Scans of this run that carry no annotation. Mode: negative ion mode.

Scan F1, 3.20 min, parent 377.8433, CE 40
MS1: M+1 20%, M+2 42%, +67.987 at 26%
{52.3088, 312} | {57.5655, 306} | {60.8442, 275} | {71.1699, 316} | {102.1549, 286} | {137.4786, 296} | {220.4409, 1000} | {220.4669, 698} | {285.1743, 289}

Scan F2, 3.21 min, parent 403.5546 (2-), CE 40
{68.0422, 114} | {78.9575, 551} | {81.3944, 123} | {83.0414, 121} | {87.7938, 118} | {123.0947, 113} | {134.0454, 184} | {157.6060, 108} | {218.9073, 1000} | {243.8786, 127} | {261.8885, 126} | {267.2314, 757} | {303.4655, 126} | {455.6917, 123} | {532.5978, 132}

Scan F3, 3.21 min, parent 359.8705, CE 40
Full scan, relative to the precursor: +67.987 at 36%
{60.2102, 242} | {63.8781, 286} | {201.2638, 304} | {220.3554, 828} | {220.3819, 1000} | {244.1381, 361} | {291.8827, 327}

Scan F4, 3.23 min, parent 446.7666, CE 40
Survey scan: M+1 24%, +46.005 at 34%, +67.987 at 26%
{78.9575, 160} | {99.9243, 155} | {151.8583, 167} | {154.1633, 162} | {220.1581, 1000} | {220.1772, 260} | {276.0773, 157} | {301.9413, 187} | {318.8967, 162}

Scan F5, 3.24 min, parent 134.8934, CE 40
{75.0074, 36} | {87.0074, 9} | {99.9244, 50} | {117.9176, 7} | {134.8934, 1000}

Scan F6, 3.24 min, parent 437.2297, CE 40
{81.9998, 220} | {83.0527, 242} | {221.7976, 1000} | {269.2122, 681} | {273.8500, 291} | {303.3310, 355} | {406.3887, 316}

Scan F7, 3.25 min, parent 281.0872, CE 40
{99.9248, 410} | {103.9190, 1000} | {115.9203, 382} | {134.8929, 357} | {163.8895, 327} | {164.9293, 552} | {174.8778, 516} | {269.7898, 354}

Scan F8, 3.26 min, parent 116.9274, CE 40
{99.9245, 165} | {100.9247, 13} | {116.9276, 1000}

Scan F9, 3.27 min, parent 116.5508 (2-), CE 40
{99.9245, 1000}

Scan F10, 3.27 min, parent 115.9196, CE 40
{99.9246, 939} | {115.9197, 1000}

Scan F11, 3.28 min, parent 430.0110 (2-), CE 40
{78.9579, 1000} | {94.5218, 186} | {173.8425, 170} | {212.4104, 203} | {219.8211, 221} | {221.5686, 915} | {223.1232, 167} | {258.9444, 239} | {295.2191, 183} | {538.8104, 195} | {571.7151, 227}

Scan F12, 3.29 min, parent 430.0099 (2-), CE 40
{62.5222, 124} | {65.7465, 159} | {71.4563, 125} | {78.9578, 1000} | {121.1671, 125} | {157.7731, 137} | {165.8963, 129} | {168.8368, 120} | {218.6827, 132} | {218.7294, 219} | {224.8097, 224} | {611.5215, 144}

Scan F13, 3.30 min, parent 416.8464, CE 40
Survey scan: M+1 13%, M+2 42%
{99.9247, 671} | {144.9219, 292} | {147.0696, 301} | {221.1289, 297} | {221.1583, 702} | {221.1844, 1000} | {260.8169, 349}

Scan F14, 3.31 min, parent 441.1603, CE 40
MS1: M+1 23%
{71.6944, 605} | {82.8484, 624} | {87.4105, 577} | {122.1641, 670} | {141.2640, 620} | {200.8984, 685} | {218.5943, 535} | {218.6566, 779} | {224.8118, 1000}

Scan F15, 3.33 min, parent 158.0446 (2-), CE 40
{70.9977, 48} | {72.6892, 34} | {81.9264, 44} | {86.9924, 93} | {97.0648, 69} | {99.0079, 36} | {99.9244, 168} | {102.9873, 322} | {114.9872, 154} | {115.9192, 152} | {122.8927, 142} | {125.8718, 425} | {130.9823, 1000} | {164.9570, 33} | {168.3628, 31} | {201.2670, 35} | {220.3524, 126} | {220.3788, 78}

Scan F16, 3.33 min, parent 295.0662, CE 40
{50.0620, 262} | {109.8652, 234} | {200.1876, 274} | {224.8011, 606} | {250.8382, 463} | {282.8312, 1000}

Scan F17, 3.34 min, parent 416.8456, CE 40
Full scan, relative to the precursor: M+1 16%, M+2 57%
{99.9247, 501} | {130.8593, 233} | {174.9102, 255} | {176.9423, 279} | {192.9569, 292} | {195.0312, 255} | {221.2051, 1000} | {226.1911, 292} | {263.1283, 278}

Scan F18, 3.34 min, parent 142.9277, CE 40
{68.0850, 162} | {75.0075, 1000} | {78.9986, 205} | {99.9237, 186} | {112.8818, 165} | {113.9246, 306} | {132.9180, 172}

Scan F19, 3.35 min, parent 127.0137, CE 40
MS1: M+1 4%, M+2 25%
{82.0278, 38} | {86.0234, 214} | {99.0074, 71} | {100.0393, 90} | {127.0135, 1000}

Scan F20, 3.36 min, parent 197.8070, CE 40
{61.9869, 25} | {87.9240, 52} | {98.9553, 25} | {103.9189, 451} | {108.9139, 30} | {108.9343, 26} | {114.9503, 35} | {122.8929, 219} | {123.9009, 87} | {141.9114, 112} | {141.9493, 34} | {142.9453, 42} | {160.8410, 396} | {162.8380, 1000} | {169.9065, 79} | {197.8072, 805}

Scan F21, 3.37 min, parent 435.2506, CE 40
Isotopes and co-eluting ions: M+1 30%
{78.9570, 117} | {209.9685, 133} | {267.2326, 1000} | {435.2520, 274}

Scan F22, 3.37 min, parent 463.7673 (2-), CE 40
{66.6616, 178} | {67.8084, 180} | {83.4295, 190} | {87.9016, 173} | {97.8201, 170} | {182.6867, 182} | {221.9257, 384} | {221.9505, 379} | {230.5180, 204} | {267.2326, 1000} | {351.7898, 203} | {504.2383, 201}

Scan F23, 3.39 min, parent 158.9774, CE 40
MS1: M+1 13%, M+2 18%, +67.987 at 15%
{61.9870, 22} | {68.9943, 38} | {70.9974, 93} | {85.9993, 22} | {86.9925, 136} | {95.0488, 24} | {97.0645, 61} | {99.0073, 33} | {99.9239, 30} | {102.9874, 375} | {103.9880, 23} | {114.9874, 93} | {127.8688, 74} | {130.9823, 1000} | {131.9836, 41} | {141.8667, 50} | {158.9772, 56}

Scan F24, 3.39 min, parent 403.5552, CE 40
{57.9681, 119} | {78.9580, 692} | {219.9376, 764} | {267.2330, 1000} | {311.0559, 130} | {332.0188, 135}

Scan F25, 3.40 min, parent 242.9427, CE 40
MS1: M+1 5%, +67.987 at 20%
{79.0903, 47} | {116.9273, 77} | {118.9651, 169} | {134.8941, 52} | {146.9600, 745} | {174.9551, 1000} | {219.2293, 353}

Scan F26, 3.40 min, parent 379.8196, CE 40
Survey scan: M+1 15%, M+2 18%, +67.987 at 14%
{65.7462, 334} | {78.3085, 360} | {92.6011, 349} | {100.6239, 339} | {108.2240, 391} | {121.3248, 298} | {166.7191, 355} | {192.4145, 316} | {196.3655, 326} | {221.6124, 950} | {221.6381, 767} | {229.5562, 355} | {265.8265, 507} | {283.8388, 1000}

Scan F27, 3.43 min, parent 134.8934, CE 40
{75.0075, 30} | {87.0077, 11} | {99.9247, 46} | {117.9178, 9} | {134.8934, 1000}

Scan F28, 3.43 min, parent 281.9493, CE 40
{103.9189, 29} | {107.0349, 36} | {108.0188, 65} | {126.0297, 23} | {133.0143, 253} | {150.0409, 1000} | {164.9296, 22} | {263.8407, 25}

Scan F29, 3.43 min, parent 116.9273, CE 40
{99.9245, 167} | {100.9248, 15} | {116.9276, 1000}

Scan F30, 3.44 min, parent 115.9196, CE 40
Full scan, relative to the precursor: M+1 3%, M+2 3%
{99.9247, 911} | {115.9197, 1000}

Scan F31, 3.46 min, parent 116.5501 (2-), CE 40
{99.9245, 1000}

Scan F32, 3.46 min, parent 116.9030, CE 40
{99.9246, 1000} | {100.9248, 83}

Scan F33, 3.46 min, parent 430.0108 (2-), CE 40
{63.0882, 142} | {73.4351, 191} | {78.9577, 764} | {83.9308, 138} | {86.3173, 145} | {106.3186, 136} | {165.8919, 140} | {219.9610, 1000} | {279.6873, 173} | {302.0730, 161} | {340.0264, 166} | {600.7549, 151}

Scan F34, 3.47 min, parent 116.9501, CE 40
{99.9245, 1000} | {100.9248, 103} | {116.9516, 70}

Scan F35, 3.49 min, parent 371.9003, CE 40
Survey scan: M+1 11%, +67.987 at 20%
{63.0953, 297} | {87.0148, 301} | {144.0101, 329} | {150.0534, 291} | {224.8105, 655} | {235.9259, 1000}

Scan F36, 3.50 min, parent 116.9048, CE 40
{99.9246, 1000} | {100.9246, 86} | {116.9065, 76}

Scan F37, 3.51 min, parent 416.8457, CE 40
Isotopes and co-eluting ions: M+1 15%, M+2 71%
{69.2945, 142} | {84.2912, 161} | {99.9240, 221} | {174.6461, 162} | {220.1888, 1000} | {260.8207, 291}

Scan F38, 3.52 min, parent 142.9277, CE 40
{75.0075, 1000} | {86.9048, 171} | {113.9249, 242} | {116.2196, 205}

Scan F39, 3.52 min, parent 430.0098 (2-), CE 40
{72.6565, 153} | {78.9579, 1000} | {83.8752, 168} | {84.5867, 165} | {91.2429, 155} | {115.6219, 155} | {158.4362, 174} | {171.3192, 175} | {218.6813, 169} | {218.7365, 229} | {224.7911, 227} | {224.8131, 270} | {268.6226, 158} | {301.1830, 164} | {364.7333, 209} | {390.1681, 163} | {425.4364, 169}

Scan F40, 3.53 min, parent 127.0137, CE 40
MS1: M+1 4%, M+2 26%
{55.0176, 44} | {57.8939, 35} | {61.9243, 33} | {71.0125, 48} | {85.0284, 49} | {86.0233, 127} | {99.0075, 75} | {100.0393, 82} | {127.0134, 1000}

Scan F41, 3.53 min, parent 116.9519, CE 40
{99.9245, 1000} | {100.9247, 89} | {116.9548, 41}

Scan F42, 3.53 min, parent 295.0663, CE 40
{56.9325, 286} | {158.9768, 513} | {250.8427, 475} | {273.2870, 318} | {282.8309, 1000}

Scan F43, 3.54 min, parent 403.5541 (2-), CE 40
{56.7762, 114} | {58.6817, 141} | {78.9580, 568} | {89.7483, 126} | {116.4025, 127} | {134.0469, 137} | {220.2799, 800} | {261.8903, 140} | {267.2328, 1000} | {289.8842, 217} | {325.4799, 150} | {493.6388, 158}

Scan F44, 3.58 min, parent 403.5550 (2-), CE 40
{61.4968, 150} | {77.7328, 177} | {78.9577, 691} | {91.5723, 187} | {114.0312, 185} | {118.0039, 150} | {134.0459, 308} | {221.7926, 502} | {221.8198, 272} | {261.8879, 175} | {267.2322, 1000} | {449.0184, 209} | {533.0921, 179} | {541.2823, 165}

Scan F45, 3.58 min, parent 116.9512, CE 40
{99.9246, 1000} | {100.9246, 84}

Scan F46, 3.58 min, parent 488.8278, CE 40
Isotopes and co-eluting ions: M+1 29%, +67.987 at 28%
{142.5250, 134} | {219.0780, 1000} | {288.7828, 151} | {297.5794, 155} | {352.8524, 218}

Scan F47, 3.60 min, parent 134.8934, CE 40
{59.0126, 9} | {75.0076, 48} | {87.0076, 17} | {99.9245, 39} | {134.8935, 1000}

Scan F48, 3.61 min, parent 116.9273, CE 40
{99.9246, 173} | {100.9247, 13} | {116.9277, 1000}

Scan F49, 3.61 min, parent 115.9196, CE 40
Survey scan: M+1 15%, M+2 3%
{99.9246, 936} | {115.9196, 1000}

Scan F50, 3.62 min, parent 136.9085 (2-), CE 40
{81.1651, 160} | {92.9186, 709} | {93.0330, 1000} | {96.6377, 162} | {99.9244, 216} | {108.8984, 374} | {112.9447, 172} | {222.3979, 314} | {222.4232, 378} | {251.2670, 186}

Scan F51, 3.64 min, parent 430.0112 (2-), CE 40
{78.9578, 1000} | {81.8203, 170} | {104.7935, 181} | {165.0854, 177} | {221.3871, 408} | {221.4137, 525} | {315.8141, 184} | {488.2274, 191} | {524.5598, 207} | {637.2698, 192}

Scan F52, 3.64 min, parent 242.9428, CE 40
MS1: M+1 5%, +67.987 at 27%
{116.9272, 82} | {118.9649, 152} | {146.9599, 724} | {174.9550, 1000} | {206.9267, 50}

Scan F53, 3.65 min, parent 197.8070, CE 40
{61.9870, 26} | {87.9237, 68} | {103.9189, 489} | {108.9135, 28} | {108.9343, 24} | {113.9538, 28} | {114.9502, 27} | {122.8929, 235} | {123.9008, 130} | {141.9111, 112} | {141.9491, 27} | {142.9452, 60} | {154.9459, 23} | {160.8409, 366} | {162.8380, 1000} | {169.9056, 92} | {170.9407, 31} | {197.8072, 720}

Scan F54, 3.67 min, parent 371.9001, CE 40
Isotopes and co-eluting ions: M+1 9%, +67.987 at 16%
{57.0513, 461} | {103.9197, 523} | {183.0770, 396} | {184.0738, 388} | {235.9260, 1000} | {251.8793, 408} | {262.0047, 429}

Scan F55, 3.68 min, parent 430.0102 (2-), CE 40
{78.9576, 1000} | {79.1457, 190} | {88.7325, 201} | {218.7456, 306} | {224.8008, 307} | {244.2872, 206} | {273.6479, 220} | {366.2992, 207}

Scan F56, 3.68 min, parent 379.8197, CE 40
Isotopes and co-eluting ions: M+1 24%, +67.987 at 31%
{113.9529, 373} | {141.0786, 304} | {187.1598, 354} | {216.0099, 340} | {219.2195, 385} | {224.8040, 781} | {248.1833, 350} | {265.8241, 461} | {283.8376, 1000} | {367.4040, 412}

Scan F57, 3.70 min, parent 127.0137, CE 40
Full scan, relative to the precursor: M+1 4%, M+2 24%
{68.9971, 42} | {85.0282, 51} | {86.0235, 142} | {99.0075, 84} | {100.0392, 132} | {127.0134, 1000}

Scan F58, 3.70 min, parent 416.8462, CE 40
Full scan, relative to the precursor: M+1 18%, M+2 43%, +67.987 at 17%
{72.0960, 550} | {99.9245, 990} | {176.8271, 716} | {281.2117, 1000} | {391.2227, 745}

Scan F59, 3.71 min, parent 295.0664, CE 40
{92.8940, 174} | {114.9295, 163} | {158.9778, 278} | {164.9264, 170} | {250.8397, 213} | {264.8217, 180} | {266.8353, 228} | {282.8298, 1000}

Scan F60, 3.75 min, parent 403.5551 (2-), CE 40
{56.9414, 149} | {73.3349, 153} | {78.9578, 747} | {95.2270, 155} | {117.0550, 147} | {134.0455, 197} | {143.6507, 161} | {152.9946, 196} | {222.3852, 567} | {228.9090, 175} | {243.8799, 168} | {267.2327, 1000}

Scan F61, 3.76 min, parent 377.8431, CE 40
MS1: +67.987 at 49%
{99.9245, 155} | {219.0844, 1000} | {242.1302, 132} | {281.8425, 130} | {344.7444, 128}

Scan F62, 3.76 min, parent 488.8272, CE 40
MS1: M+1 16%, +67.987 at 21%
{144.0522, 209} | {146.9381, 187} | {174.8777, 187} | {219.2204, 367} | {219.2462, 1000} | {274.7040, 202} | {352.8561, 418} | {370.3771, 177} | {392.2443, 177} | {434.2741, 207}

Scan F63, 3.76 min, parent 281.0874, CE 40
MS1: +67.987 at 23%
{88.0666, 309} | {103.9188, 713} | {115.9196, 285} | {150.0412, 1000} | {164.9300, 446} | {218.8654, 281}

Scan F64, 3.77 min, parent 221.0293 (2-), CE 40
{53.0604, 203} | {69.4176, 217} | {71.8720, 213} | {80.1203, 200} | {87.9239, 202} | {99.9248, 480} | {103.9187, 1000} | {115.9193, 267} | {129.7649, 203} | {138.2914, 232} | {162.8912, 221} | {174.9179, 221} | {177.9120, 245} | {184.8753, 458} | {191.8462, 258} | {202.8866, 204} | {203.8303, 323} | {403.5942, 210}

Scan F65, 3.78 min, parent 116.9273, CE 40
{99.9246, 169} | {100.9246, 14} | {116.9276, 1000}

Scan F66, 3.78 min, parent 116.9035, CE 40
{99.9246, 1000} | {100.9248, 88} | {116.9029, 74}

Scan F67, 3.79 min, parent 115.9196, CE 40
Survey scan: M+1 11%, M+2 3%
{99.9246, 910} | {115.9197, 1000}

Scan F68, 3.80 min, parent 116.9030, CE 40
{99.9245, 1000} | {100.9246, 86}

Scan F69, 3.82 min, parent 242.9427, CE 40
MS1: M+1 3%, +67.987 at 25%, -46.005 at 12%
{90.9662, 59} | {116.9276, 79} | {118.9650, 203} | {146.9601, 894} | {174.9551, 1000}

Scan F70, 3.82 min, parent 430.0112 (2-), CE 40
{78.9578, 607} | {106.0557, 120} | {106.4835, 126} | {111.8040, 121} | {150.4391, 132} | {164.2645, 143} | {184.0199, 128} | {219.0682, 186} | {219.0937, 1000} | {319.2028, 136} | {705.3412, 151}

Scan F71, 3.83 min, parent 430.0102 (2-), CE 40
{78.9580, 1000} | {81.4046, 174} | {126.3640, 194} | {159.1823, 172} | {221.5628, 807} | {265.4261, 186} | {310.9547, 188} | {447.3433, 223} | {766.9419, 197}

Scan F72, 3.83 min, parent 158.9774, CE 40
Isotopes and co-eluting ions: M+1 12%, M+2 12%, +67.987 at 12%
{70.9976, 75} | {86.9926, 165} | {97.0644, 66} | {99.0077, 22} | {99.9242, 29} | {102.9875, 359} | {114.9873, 78} | {115.0744, 22} | {127.8689, 72} | {130.9824, 1000} | {131.9831, 45} | {141.8663, 37} | {158.9774, 55}

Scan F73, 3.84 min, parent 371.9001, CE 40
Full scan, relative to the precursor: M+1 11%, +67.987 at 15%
{51.0538, 197} | {71.2260, 170} | {83.8383, 194} | {97.4735, 203} | {103.6444, 184} | {220.1977, 1000} | {235.9256, 620}

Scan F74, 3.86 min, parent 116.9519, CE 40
{99.9246, 1000} | {100.9248, 103}

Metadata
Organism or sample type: Edwardsiella tarda
Acquired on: Agilent 6470A
Preparation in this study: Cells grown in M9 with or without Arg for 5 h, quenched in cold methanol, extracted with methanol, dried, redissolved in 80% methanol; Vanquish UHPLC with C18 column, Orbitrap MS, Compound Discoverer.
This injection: material: Bacterial cells; time: 5 h; strain: ATCC 15947; treatment: control (no arginine); medium: M9 minimal medium
Project: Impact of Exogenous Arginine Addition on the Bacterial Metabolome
